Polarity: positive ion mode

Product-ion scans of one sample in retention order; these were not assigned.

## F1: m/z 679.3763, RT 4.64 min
679.369 | 1000
677.414 | 229
677.376 | 258
676.890 | 217
676.366 | 220
668.867 | 96
659.875 | 78
351.184 | 81
335.224 | 88
303.179 | 113
216.129 | 81
215.128 | 804
171.103 | 80
167.106 | 154

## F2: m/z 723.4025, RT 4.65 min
723.395 | 1000
721.417 | 380
720.923 | 300
720.447 | 145
720.393 | 325
719.445 | 99
712.920 | 91
618.367 | 107
335.228 | 113
259.153 | 87
216.131 | 88
215.128 | 550
171.104 | 73
125.095 | 94

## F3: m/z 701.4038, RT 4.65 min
699.899 | 192
699.405 | 327
698.906 | 308
698.361 | 192
607.355 | 104
335.231 | 109
229.123 | 116
216.127 | 107
215.128 | 1000
191.147 | 113
177.111 | 123
133.085 | 193
123.080 | 107
89.060 | 144

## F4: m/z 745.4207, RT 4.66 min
743.917 | 270
743.426 | 1000
743.341 | 183
742.919 | 658
742.432 | 426
541.329 | 175
483.358 | 213
405.201 | 198
285.095 | 175
259.156 | 183
215.126 | 734
155.141 | 179
133.087 | 262
89.058 | 259

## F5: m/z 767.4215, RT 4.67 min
767.423 | 1000
765.432 | 347
765.394 | 218
764.917 | 403
764.420 | 177
763.423 | 129
375.202 | 151
369.194 | 129
353.195 | 151
216.129 | 137
215.126 | 427
199.135 | 151
189.110 | 159
89.059 | 288

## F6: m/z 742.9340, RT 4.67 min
742.926 | 188
741.386 | 399
741.336 | 168
740.367 | 173
739.457 | 182
709.402 | 153
547.277 | 136
483.372 | 150
245.138 | 220
216.133 | 191
215.127 | 1000
171.138 | 173
133.088 | 202
89.061 | 246

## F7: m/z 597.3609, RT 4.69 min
597.355 | 1000
595.338 | 748
595.272 | 177
594.334 | 221
569.322 | 161
563.365 | 126
561.371 | 124
409.195 | 147
349.236 | 126
201.101 | 135
189.115 | 117
177.110 | 170
161.099 | 114
133.084 | 168

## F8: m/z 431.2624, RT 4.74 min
431.262 | 1000
429.320 | 28
429.276 | 24
429.230 | 25
428.682 | 18
403.199 | 15
323.151 | 25
227.080 | 16
215.149 | 17
181.100 | 15
175.083 | 24
171.139 | 16
123.030 | 14
95.086 | 18

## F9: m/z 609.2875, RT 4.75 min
609.286 | 1000
607.372 | 153
607.320 | 170
606.344 | 134
605.833 | 63
433.268 | 76
423.195 | 106
419.236 | 80
399.242 | 58
365.189 | 67
326.171 | 57
215.129 | 142
209.078 | 94
90.063 | 71

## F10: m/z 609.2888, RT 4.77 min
609.289 | 1000
607.350 | 237
606.828 | 142
606.404 | 149
606.340 | 232
605.847 | 130
569.319 | 123
435.200 | 140
421.181 | 133
354.697 | 118
293.157 | 133
215.126 | 140
209.078 | 192
181.089 | 133

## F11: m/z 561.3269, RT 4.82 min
559.322 | 385
558.386 | 296
544.322 | 353
543.318 | 1000
525.304 | 555
415.231 | 351
401.222 | 413
387.240 | 369
373.225 | 929
369.227 | 284
355.213 | 631
227.127 | 868
213.116 | 249
171.137 | 837

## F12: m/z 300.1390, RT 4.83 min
298.181 | 406
283.195 | 473
258.152 | 406
227.064 | 581
216.266 | 527
209.144 | 459
201.121 | 378
183.072 | 378
181.043 | 365
157.104 | 378
155.107 | 351
121.056 | 473
111.084 | 392
97.100 | 1000

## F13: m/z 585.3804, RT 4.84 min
583.312 | 1000
582.455 | 85
582.416 | 88
582.343 | 229
582.318 | 246
549.313 | 78
395.207 | 230
245.137 | 112
227.127 | 90
221.138 | 90
177.111 | 117
171.136 | 381
171.111 | 98
133.109 | 101

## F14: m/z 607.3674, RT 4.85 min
607.371 | 1000
605.396 | 281
605.379 | 262
605.331 | 569
604.363 | 271
604.317 | 222
445.247 | 118
279.229 | 93
177.113 | 102
173.096 | 99
160.121 | 95
135.114 | 108
126.100 | 91
89.058 | 95

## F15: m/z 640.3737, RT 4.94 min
640.370 | 1000
638.842 | 156
638.701 | 149
638.346 | 260
637.368 | 329
628.352 | 247
611.385 | 167
453.173 | 149
321.240 | 178
239.166 | 241
215.126 | 220
147.117 | 236
125.099 | 159
89.060 | 225

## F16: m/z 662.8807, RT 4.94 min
662.881 | 1000
661.361 | 365
660.411 | 428
659.401 | 452
647.378 | 201
606.330 | 201
605.331 | 222
453.248 | 282
415.230 | 428
295.162 | 222
227.131 | 347
215.126 | 602
173.095 | 279
125.097 | 302

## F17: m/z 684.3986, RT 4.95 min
684.401 | 1000
682.873 | 82
682.393 | 160
682.347 | 236
681.896 | 169
681.393 | 110
681.344 | 328
655.906 | 69
569.307 | 60
339.254 | 65
239.168 | 66
227.127 | 60
215.126 | 127
199.132 | 202

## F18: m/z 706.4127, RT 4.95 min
706.415 | 1000
704.898 | 97
704.420 | 175
703.907 | 76
703.429 | 367
703.367 | 104
691.441 | 72
628.366 | 100
393.142 | 79
379.243 | 96
359.196 | 78
239.163 | 85
216.129 | 72
215.126 | 153

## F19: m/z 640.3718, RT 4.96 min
640.367 | 1000
638.342 | 330
637.350 | 586
627.319 | 191
578.831 | 159
437.222 | 146
323.256 | 168
265.177 | 152
227.123 | 165
215.127 | 343
199.134 | 230
177.124 | 184
153.089 | 256
135.116 | 152

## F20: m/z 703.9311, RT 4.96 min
703.925 | 221
702.412 | 266
702.374 | 224
701.924 | 350
701.416 | 1000
700.911 | 396
700.435 | 289
700.386 | 342
301.163 | 236
277.216 | 357
215.128 | 863
177.111 | 331
171.098 | 224
133.083 | 213

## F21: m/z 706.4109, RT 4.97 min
706.407 | 1000
704.407 | 226
703.917 | 187
703.413 | 225
694.398 | 67
627.863 | 66
627.359 | 86
607.339 | 72
339.252 | 76
239.168 | 67
215.128 | 202
199.134 | 99
177.114 | 80
155.108 | 73

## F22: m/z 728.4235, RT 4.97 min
728.425 | 1000
726.911 | 121
726.437 | 204
725.946 | 166
725.894 | 111
724.916 | 71
716.920 | 84
692.426 | 87
501.298 | 71
321.128 | 77
215.129 | 201
199.136 | 107
119.086 | 101
89.059 | 70

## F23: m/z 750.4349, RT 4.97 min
750.441 | 1000
748.913 | 109
748.450 | 164
748.410 | 93
747.960 | 133
747.432 | 174
747.415 | 151
721.943 | 81
671.887 | 81
373.168 | 83
227.130 | 99
215.128 | 286
199.130 | 80
89.058 | 101

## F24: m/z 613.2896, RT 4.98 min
613.286 | 1000
611.307 | 596
610.317 | 325
597.337 | 169
453.180 | 180
426.181 | 185
425.189 | 396
323.254 | 138
285.096 | 132
283.088 | 226
245.071 | 233
227.129 | 180
227.060 | 369
215.126 | 158

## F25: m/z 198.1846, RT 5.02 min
198.185 | 1000
179.098 | 47
173.045 | 65
170.118 | 68
166.064 | 80
141.089 | 53
137.062 | 62
125.090 | 101
95.088 | 62
86.058 | 62
81.069 | 53

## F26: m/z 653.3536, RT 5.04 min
653.351 | 1000
651.424 | 143
651.351 | 298
650.440 | 135
650.369 | 164
445.260 | 97
337.230 | 174
309.209 | 107
237.115 | 128
227.125 | 101
215.131 | 115
199.132 | 164
133.084 | 97
125.094 | 101

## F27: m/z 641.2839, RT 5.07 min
641.284 | 1000
639.346 | 225
638.385 | 94
626.347 | 57
623.344 | 67
471.188 | 124
454.193 | 68
453.177 | 287
245.069 | 202
227.124 | 130
227.059 | 185
209.047 | 58
134.099 | 79
133.083 | 113

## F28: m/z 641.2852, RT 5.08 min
641.286 | 1000
639.349 | 279
638.371 | 145
638.336 | 133
614.363 | 79
471.192 | 128
453.262 | 97
453.175 | 208
347.150 | 92
245.067 | 126
228.159 | 84
227.129 | 438
215.130 | 103
134.094 | 79

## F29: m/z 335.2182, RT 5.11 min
335.221 | 1000
333.167 | 54
319.281 | 43
305.149 | 55
305.078 | 60
289.211 | 51
271.205 | 45
238.134 | 46
163.147 | 48
161.130 | 40
160.053 | 45
133.101 | 46
127.049 | 40
79.051 | 41

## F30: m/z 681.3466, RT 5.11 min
681.347 | 1000
679.463 | 693
679.399 | 275
679.312 | 69
678.892 | 93
678.391 | 162
494.247 | 100
335.217 | 69
321.243 | 51
277.214 | 57
269.136 | 55
267.115 | 55
215.128 | 69
89.059 | 65

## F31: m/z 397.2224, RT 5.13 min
397.222 | 1000
306.148 | 52
295.085 | 50
292.202 | 52
291.178 | 71
259.245 | 56
245.007 | 65
235.046 | 63
204.010 | 54
139.022 | 50
133.083 | 73
123.077 | 54
107.085 | 50
97.098 | 62

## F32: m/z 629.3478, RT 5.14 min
629.342 | 580
627.356 | 711
626.325 | 1000
625.876 | 230
625.341 | 245
612.342 | 315
611.344 | 440
469.247 | 245
441.247 | 242
387.236 | 292
369.229 | 289
227.130 | 262
215.132 | 248
133.085 | 426

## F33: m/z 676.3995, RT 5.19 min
676.399 | 1000
674.432 | 281
674.377 | 420
673.364 | 972
659.407 | 258
655.367 | 226
215.126 | 447
199.133 | 369
183.109 | 276
133.086 | 447
89.061 | 253
87.042 | 240
83.046 | 244
81.068 | 235

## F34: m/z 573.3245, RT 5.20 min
571.343 | 1000
570.342 | 333
557.324 | 279
555.316 | 667
397.224 | 193
385.217 | 604
227.127 | 916
189.108 | 198
177.113 | 321
171.103 | 268
133.083 | 257
125.095 | 209
107.088 | 182
89.061 | 243

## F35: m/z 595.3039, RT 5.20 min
595.311 | 1000
593.331 | 239
593.283 | 135
592.360 | 195
592.318 | 117
407.205 | 120
323.254 | 75
285.023 | 75
199.133 | 132
133.084 | 96
125.100 | 74
101.058 | 106
99.081 | 78
89.059 | 75

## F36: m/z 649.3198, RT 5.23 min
649.329 | 1000
647.430 | 241
647.363 | 349
646.842 | 116
646.420 | 130
646.350 | 171
645.843 | 107
593.362 | 107
461.209 | 128
437.211 | 137
423.207 | 128
215.125 | 141
125.094 | 159
81.068 | 150

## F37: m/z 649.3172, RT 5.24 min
649.322 | 1000
647.462 | 104
647.406 | 310
647.383 | 308
646.880 | 90
646.474 | 101
646.424 | 347
646.354 | 199
611.362 | 90
335.183 | 116
215.123 | 106
199.132 | 149
163.106 | 129
125.096 | 103

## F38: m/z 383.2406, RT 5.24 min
383.239 | 1000
373.236 | 71
346.261 | 67
323.265 | 67
260.202 | 67
245.134 | 76
239.068 | 76
219.119 | 82
211.123 | 73
202.086 | 67
197.051 | 64
193.120 | 104
125.092 | 102
99.080 | 69

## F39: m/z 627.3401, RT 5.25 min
625.353 | 402
625.326 | 328
625.029 | 150
624.368 | 189
624.032 | 1000
623.041 | 117
609.324 | 115
453.237 | 146
439.224 | 128
401.209 | 180
227.127 | 191
191.105 | 133
177.110 | 139
171.086 | 96

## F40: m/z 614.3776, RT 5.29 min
614.372 | 1000
612.868 | 216
612.369 | 357
611.863 | 292
611.340 | 698
599.333 | 243
429.254 | 338
325.276 | 400
307.270 | 344
227.128 | 229
215.132 | 216
214.132 | 177
190.127 | 184
165.093 | 226

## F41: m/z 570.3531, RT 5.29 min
570.351 | 1000
568.360 | 243
568.320 | 226
567.959 | 128
567.835 | 292
567.334 | 649
531.278 | 171
325.277 | 161
277.217 | 138
211.114 | 128
141.113 | 167
133.098 | 125
133.083 | 187
89.061 | 207

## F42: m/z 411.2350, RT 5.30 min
411.234 | 1000
409.087 | 99
393.267 | 49
391.246 | 49
371.158 | 49
269.195 | 73
257.040 | 64
255.158 | 91
235.148 | 53
153.085 | 64
105.065 | 49
99.983 | 56
99.043 | 49
81.062 | 92

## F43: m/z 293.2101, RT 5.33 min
293.208 | 1000
275.206 | 136
253.200 | 50
246.129 | 74
233.189 | 50
223.140 | 52
196.128 | 62
176.145 | 52
154.099 | 55
147.122 | 77
137.089 | 72
135.080 | 57
119.040 | 82
84.063 | 55

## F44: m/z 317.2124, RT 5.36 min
317.208 | 1000
315.189 | 133
281.240 | 115
279.231 | 173
272.206 | 121
271.206 | 170
264.256 | 118
215.142 | 184
189.124 | 109
185.130 | 101
149.061 | 107
139.113 | 213
111.079 | 153
97.097 | 130

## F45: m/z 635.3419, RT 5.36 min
635.344 | 1000
633.370 | 965
632.864 | 375
632.479 | 134
632.368 | 386
616.397 | 145
449.237 | 126
448.241 | 126
365.223 | 121
325.280 | 298
275.196 | 147
249.111 | 169
199.131 | 166
177.113 | 214

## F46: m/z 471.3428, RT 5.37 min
471.336 | 1000
469.296 | 111
469.258 | 109
468.294 | 91
454.339 | 107
453.330 | 234
435.312 | 87
249.221 | 71
222.974 | 78
219.106 | 105
213.125 | 73
199.143 | 91
161.129 | 80
127.109 | 91

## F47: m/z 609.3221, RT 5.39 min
609.328 | 1000
607.346 | 108
606.393 | 116
606.340 | 118
598.859 | 96
421.229 | 113
399.249 | 83
279.235 | 92
261.219 | 66
215.132 | 92
211.090 | 64
199.129 | 83
179.116 | 72
133.082 | 92

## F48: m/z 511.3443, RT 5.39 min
511.340 | 1000
509.346 | 171
509.312 | 298
509.275 | 141
508.259 | 104
493.362 | 109
457.354 | 156
357.256 | 117
339.196 | 144
325.292 | 102
191.108 | 104
163.111 | 117
125.098 | 159
89.059 | 99

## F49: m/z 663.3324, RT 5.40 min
663.336 | 1000
661.392 | 137
660.874 | 69
660.376 | 147
648.371 | 64
475.233 | 147
437.212 | 71
305.247 | 58
250.114 | 55
249.108 | 83
215.128 | 74
211.084 | 52
184.071 | 58
135.116 | 53

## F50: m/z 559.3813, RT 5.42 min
559.382 | 1000
557.333 | 109
557.292 | 41
556.351 | 42
543.309 | 29
541.346 | 23
522.348 | 25
445.256 | 26
277.187 | 21
261.141 | 23
215.122 | 26
199.131 | 22
171.099 | 26
147.115 | 23

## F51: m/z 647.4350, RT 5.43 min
647.432 | 1000
645.861 | 63
645.719 | 47
645.382 | 170
644.417 | 61
644.373 | 97
335.218 | 49
333.211 | 51
331.173 | 60
277.177 | 44
233.114 | 45
215.129 | 101
161.099 | 48
89.056 | 56

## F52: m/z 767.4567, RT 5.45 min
767.455 | 1000
765.932 | 62
765.495 | 116
765.419 | 199
764.962 | 50
764.463 | 89
764.408 | 65
763.937 | 53
763.445 | 71
635.350 | 65
579.362 | 79
215.132 | 51
199.131 | 67
177.113 | 74

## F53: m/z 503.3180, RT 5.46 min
503.317 | 1000
501.326 | 223
501.283 | 116
500.301 | 51
487.336 | 62
483.278 | 55
453.326 | 44
441.346 | 60
404.196 | 50
350.161 | 43
347.184 | 43
306.169 | 47
199.132 | 65
189.100 | 44

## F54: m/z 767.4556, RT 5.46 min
767.464 | 1000
765.932 | 131
765.437 | 249
765.385 | 96
764.948 | 136
764.899 | 85
764.439 | 153
763.912 | 126
763.467 | 76
579.352 | 131
564.318 | 86
539.298 | 90
511.331 | 109
203.092 | 80

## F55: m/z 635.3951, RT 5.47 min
635.397 | 1000
633.861 | 78
633.372 | 417
632.867 | 130
632.836 | 75
632.367 | 320
337.231 | 67
323.248 | 96
295.185 | 97
215.124 | 114
133.085 | 75
113.057 | 67
89.056 | 77
81.071 | 69

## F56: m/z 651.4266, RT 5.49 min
649.428 | 614
649.378 | 1000
648.894 | 647
648.461 | 431
648.393 | 745
492.316 | 340
491.307 | 405
337.231 | 667
337.177 | 569
333.208 | 712
331.212 | 353
313.273 | 347
177.111 | 634
133.085 | 477

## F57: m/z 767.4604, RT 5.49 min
767.472 | 1000
765.449 | 868
764.936 | 286
764.460 | 175
763.425 | 175
517.259 | 120
505.350 | 120
455.254 | 117
435.261 | 126
379.173 | 123
303.173 | 133
233.072 | 142
227.126 | 120
215.128 | 130

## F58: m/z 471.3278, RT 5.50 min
471.329 | 1000
469.306 | 163
468.283 | 38
455.258 | 50
409.316 | 35
395.676 | 47
383.221 | 35
377.199 | 33
343.217 | 33
321.244 | 38
233.122 | 53
209.047 | 33
189.041 | 44
161.132 | 44

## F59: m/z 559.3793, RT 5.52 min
559.381 | 1000
557.366 | 179
557.319 | 52
556.352 | 31
541.346 | 28
521.360 | 25
445.249 | 22
327.181 | 21
325.277 | 18
278.224 | 20
267.161 | 18
227.125 | 23
149.094 | 22
97.100 | 19

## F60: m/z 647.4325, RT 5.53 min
647.435 | 1000
645.414 | 153
645.357 | 99
644.412 | 94
644.051 | 34
638.370 | 45
632.378 | 47
627.376 | 34
457.311 | 36
446.765 | 37
339.245 | 44
221.128 | 35
215.132 | 66
133.082 | 41

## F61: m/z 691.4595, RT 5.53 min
691.460 | 1000
689.442 | 227
689.409 | 239
688.400 | 128
671.429 | 69
633.383 | 58
375.197 | 77
321.241 | 61
227.126 | 64
215.123 | 90
185.128 | 55
184.067 | 78
171.100 | 65
89.060 | 77

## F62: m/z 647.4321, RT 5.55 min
647.432 | 1000
645.885 | 125
645.394 | 321
644.880 | 84
644.377 | 80
644.295 | 81
628.391 | 99
627.390 | 93
609.407 | 75
333.198 | 80
215.125 | 102
143.103 | 78
109.101 | 106
91.053 | 74

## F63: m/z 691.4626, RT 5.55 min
691.458 | 1000
689.429 | 358
689.382 | 352
688.433 | 263
688.350 | 214
684.951 | 133
672.407 | 117
667.414 | 114
533.305 | 127
303.173 | 127
249.190 | 114
197.116 | 117
125.093 | 187
109.059 | 111

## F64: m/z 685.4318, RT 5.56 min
683.888 | 250
683.391 | 1000
682.399 | 793
672.420 | 164
664.421 | 176
633.396 | 203
547.314 | 250
451.240 | 207
441.242 | 164
418.178 | 180
405.231 | 180
399.196 | 164
215.129 | 219
215.064 | 215

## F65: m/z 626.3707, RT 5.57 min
626.370 | 104
624.350 | 38
624.034 | 270
623.348 | 70
623.031 | 1000
622.035 | 70
559.021 | 35
541.008 | 83
478.994 | 35
477.989 | 46
413.978 | 33
247.931 | 35
245.935 | 74
243.942 | 37

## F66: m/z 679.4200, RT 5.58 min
679.421 | 1000
677.762 | 40
677.410 | 211
676.895 | 67
676.398 | 77
675.877 | 40
661.418 | 52
658.451 | 42
493.313 | 46
491.310 | 140
439.272 | 46
133.084 | 62
107.084 | 45
87.043 | 45

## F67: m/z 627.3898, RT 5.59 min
627.381 | 669
625.346 | 361
625.030 | 193
624.377 | 131
624.339 | 180
624.036 | 1000
611.406 | 151
479.995 | 215
331.199 | 126
265.151 | 119
215.144 | 141
177.109 | 222
175.109 | 151
139.080 | 121

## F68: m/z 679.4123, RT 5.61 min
679.420 | 1000
677.460 | 132
677.374 | 929
676.380 | 89
515.314 | 106
492.313 | 143
491.315 | 108
377.233 | 110
257.151 | 93
193.123 | 87
184.068 | 154
183.137 | 97
125.096 | 100
121.064 | 97

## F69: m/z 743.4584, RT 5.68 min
743.450 | 563
741.933 | 587
741.430 | 1000
740.471 | 290
740.414 | 406
707.444 | 266
570.326 | 344
569.322 | 286
483.369 | 703
483.323 | 266
397.227 | 386
381.228 | 432
227.201 | 367
227.130 | 680

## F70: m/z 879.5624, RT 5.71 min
879.564 | 1000
878.049 | 75
877.552 | 197
876.992 | 72
876.521 | 190
876.010 | 86
875.511 | 79
671.956 | 45
581.320 | 53
533.333 | 41
227.200 | 65
215.131 | 100
181.126 | 53
89.060 | 49

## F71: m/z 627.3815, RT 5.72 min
627.382 | 1000
625.867 | 211
625.387 | 398
625.041 | 164
624.874 | 136
624.383 | 299
624.032 | 524
607.887 | 80
307.262 | 302
293.210 | 80
133.085 | 126
125.094 | 121
90.063 | 76
89.061 | 89

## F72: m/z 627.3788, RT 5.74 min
627.382 | 1000
625.866 | 252
625.381 | 319
625.349 | 314
625.052 | 100
624.866 | 114
624.373 | 384
624.028 | 645
607.389 | 106
351.292 | 94
321.238 | 115
307.261 | 252
177.111 | 93
133.084 | 150

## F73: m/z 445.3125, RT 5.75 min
445.312 | 1000
443.347 | 79
427.266 | 67
401.339 | 63
363.168 | 55
333.105 | 157
331.185 | 51
220.969 | 239
202.962 | 125
187.004 | 59
163.115 | 48
133.095 | 48
123.120 | 74
121.078 | 54

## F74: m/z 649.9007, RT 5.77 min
649.896 | 1000
648.379 | 214
647.908 | 185
647.417 | 376
647.374 | 631
646.882 | 205
646.360 | 125
629.399 | 247
419.253 | 134
335.201 | 138
308.267 | 111
307.261 | 497
135.116 | 191
133.085 | 203

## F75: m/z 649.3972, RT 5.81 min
649.397 | 1000
647.877 | 117
647.422 | 216
647.383 | 192
647.339 | 177
646.893 | 104
646.391 | 209
645.422 | 50
630.898 | 65
629.397 | 122
308.269 | 78
307.263 | 131
177.116 | 52
133.084 | 57

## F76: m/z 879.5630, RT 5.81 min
879.566 | 1000
878.014 | 22
877.610 | 28
877.554 | 93
877.479 | 90
876.548 | 49
876.498 | 35
875.603 | 34
875.518 | 81
831.845 | 22
781.527 | 44
581.314 | 30
307.273 | 32
215.127 | 30

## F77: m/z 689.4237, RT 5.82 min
687.892 | 492
687.417 | 1000
686.389 | 527
673.417 | 577
672.426 | 602
671.427 | 527
654.403 | 363
483.304 | 801
465.308 | 537
257.154 | 393
215.126 | 537
209.152 | 463
163.114 | 363
133.085 | 363

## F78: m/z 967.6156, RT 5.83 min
967.618 | 1000
965.606 | 104
965.517 | 22
964.616 | 17
964.572 | 23
963.660 | 33
963.582 | 48
623.325 | 16
371.162 | 18
308.268 | 26
231.206 | 16
215.131 | 17
211.136 | 18
87.050 | 16

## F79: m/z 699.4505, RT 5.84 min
697.422 | 1000
697.391 | 778
697.349 | 416
696.906 | 204
696.392 | 303
695.887 | 222
678.442 | 285
415.225 | 213
405.204 | 330
275.198 | 199
257.116 | 204
227.100 | 240
215.129 | 466
101.058 | 362

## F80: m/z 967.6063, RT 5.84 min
967.618 | 1000
966.009 | 38
965.604 | 159
965.522 | 28
964.598 | 49
963.681 | 30
963.580 | 86
963.520 | 30
934.441 | 29
904.961 | 28
730.856 | 29
437.224 | 26
351.284 | 27
307.263 | 48

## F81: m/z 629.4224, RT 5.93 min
629.422 | 1000
627.885 | 43
627.378 | 175
626.874 | 155
626.374 | 290
335.216 | 30
324.260 | 30
323.286 | 28
323.254 | 26
307.265 | 47
211.146 | 21
171.104 | 21
149.148 | 21
133.088 | 30

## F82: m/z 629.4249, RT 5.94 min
629.423 | 1000
627.872 | 27
627.379 | 125
626.875 | 294
626.372 | 295
612.401 | 33
609.359 | 33
604.394 | 23
333.179 | 34
323.254 | 47
307.258 | 38
215.132 | 33
163.110 | 26
133.086 | 58

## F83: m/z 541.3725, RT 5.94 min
541.371 | 1000
539.831 | 21
539.323 | 117
538.822 | 63
538.328 | 59
401.214 | 12
357.227 | 15
323.259 | 16
307.272 | 17
162.133 | 15
155.109 | 15
125.095 | 14
101.059 | 19
89.061 | 12

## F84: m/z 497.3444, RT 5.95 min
497.345 | 1000
495.326 | 113
495.271 | 35
494.798 | 49
494.302 | 82
370.754 | 13
323.258 | 20
307.263 | 78
307.235 | 17
233.227 | 13
184.072 | 47
155.103 | 15
147.116 | 13
109.104 | 12

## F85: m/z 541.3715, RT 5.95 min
541.370 | 1000
539.839 | 26
539.319 | 129
538.825 | 121
538.322 | 152
523.863 | 17
291.194 | 19
275.197 | 18
227.128 | 28
177.126 | 19
171.099 | 27
166.000 | 32
133.087 | 42
89.058 | 33

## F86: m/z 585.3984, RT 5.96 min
585.398 | 1000
583.854 | 77
583.375 | 147
583.341 | 201
582.852 | 231
582.352 | 443
324.265 | 32
323.257 | 114
307.258 | 65
287.136 | 24
279.228 | 36
233.229 | 23
163.115 | 32
89.059 | 37

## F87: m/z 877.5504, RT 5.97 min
877.549 | 1000
876.008 | 44
875.522 | 114
874.577 | 41
874.500 | 82
873.574 | 47
873.511 | 57
873.474 | 54
581.316 | 67
539.386 | 40
477.221 | 43
245.068 | 47
181.124 | 44
133.088 | 59

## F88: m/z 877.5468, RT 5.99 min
877.554 | 1000
875.602 | 63
875.501 | 91
874.606 | 65
874.531 | 73
873.988 | 87
873.513 | 63
301.170 | 53
283.160 | 54
277.172 | 60
247.171 | 49
171.099 | 83
120.080 | 51
89.058 | 51

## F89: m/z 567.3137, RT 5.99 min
567.317 | 1000
565.336 | 306
565.275 | 76
564.358 | 147
540.334 | 61
293.211 | 69
211.089 | 68
195.028 | 53
163.113 | 54
155.102 | 53
133.085 | 80
123.116 | 73
89.064 | 58
81.068 | 96

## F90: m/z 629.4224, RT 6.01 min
629.423 | 1000
627.877 | 34
627.396 | 64
626.871 | 87
626.456 | 24
626.377 | 121
321.226 | 16
313.215 | 16
309.279 | 23
308.267 | 33
307.264 | 26
237.176 | 16
137.134 | 16
133.085 | 30

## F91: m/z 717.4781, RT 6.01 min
717.476 | 1000
715.932 | 82
715.865 | 56
715.417 | 133
714.442 | 114
713.459 | 39
677.409 | 42
351.197 | 34
321.248 | 33
308.268 | 31
225.149 | 30
215.129 | 42
89.058 | 44
87.044 | 38
